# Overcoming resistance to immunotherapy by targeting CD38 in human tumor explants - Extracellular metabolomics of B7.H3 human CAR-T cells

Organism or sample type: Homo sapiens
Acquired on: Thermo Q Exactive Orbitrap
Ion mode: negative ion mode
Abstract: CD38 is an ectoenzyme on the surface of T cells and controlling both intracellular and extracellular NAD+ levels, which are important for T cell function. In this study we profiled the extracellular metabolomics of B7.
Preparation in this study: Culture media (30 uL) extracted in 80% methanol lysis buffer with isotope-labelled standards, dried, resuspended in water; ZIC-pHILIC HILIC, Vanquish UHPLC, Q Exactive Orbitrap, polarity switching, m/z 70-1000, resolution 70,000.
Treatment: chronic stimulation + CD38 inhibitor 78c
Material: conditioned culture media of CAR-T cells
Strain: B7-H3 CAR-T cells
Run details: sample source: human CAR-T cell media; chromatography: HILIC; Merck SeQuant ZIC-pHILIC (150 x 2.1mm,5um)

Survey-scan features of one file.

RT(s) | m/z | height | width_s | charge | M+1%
513 | 409.025 | 2.7e5 | 6 | - | -
513 | 162.040 | 2.7e5 | 24 | - | -
513 | 175.024 | 2.6e5 | 10 | - | -
513 | 311.911 | 2.5e5 | 7 | - | -
513 | 254.938 | 2.4e5 | 9 | - | -
513 | 112.988 | 2.4e5 | 8 | - | -
513 | 292.067 | 2.3e5 | 10 | - | -
513 | 289.037 | 2.1e5 | 6 | - | -
513 | 206.071 | 2.1e5 | 5 | - | -
513 | 284.774 | 1.9e5 | 9 | - | -
513 | 140.872 | 1.9e5 | 6 | - | -
513 | 233.923 | 1.8e5 | 12 | - | -
513 | 302.051 | 1.8e5 | 14 | - | -
513 | 303.035 | 1.6e5 | 9 | - | -
513 | 276.072 | 1.5e5 | 9 | - | -
514 | 198.954 | 1.6e6 | 9 | - | -
514 | 145.007 | 1.3e6 | 9 | - | -
514 | 455.047 | 5.4e5 | 7 | - | -
514 | 268.800 | 5.4e5 | 7 | - | -
514 | 156.030 | 5.3e5 | 7 | - | -
514 | 309.045 | 4.7e5 | 8 | - | -
514 | 362.956 | 4.5e5 | 6 | - | -
514 | 138.019 | 4.1e5 | 8 | - | -
514 | 396.983 | 3.6e5 | 6 | - | -
514 | 473.094 | 3.2e5 | 8 | - | -
514 | 426.056 | 3.1e5 | 6 | - | -
514 | 270.797 | 3.1e5 | 13 | - | -
514 | 454.050 | 2.8e5 | 6 | - | -
514 | 188.056 | 2.8e5 | 6 | - | -
514 | 161.842 | 2.8e5 | 10 | - | -
514 | 230.061 | 2.6e5 | 10 | - | -
514 | 330.051 | 2.5e5 | 7 | - | -
514 | 185.056 | 1.9e5 | 14 | - | -
514 | 145.031 | 1.8e5 | 13 | - | -
514 | 472.098 | 1.7e5 | 6 | - | -
514 | 136.040 | 1.5e5 | 9 | - | -
515 | 245.077 | 1.3e6 | 12 | - | -
515 | 222.991 | 1.2e6 | 8 | - | -
515 | 360.010 | 9.1e5 | 16 | - | -
515 | 279.071 | 6.3e5 | 10 | - | -
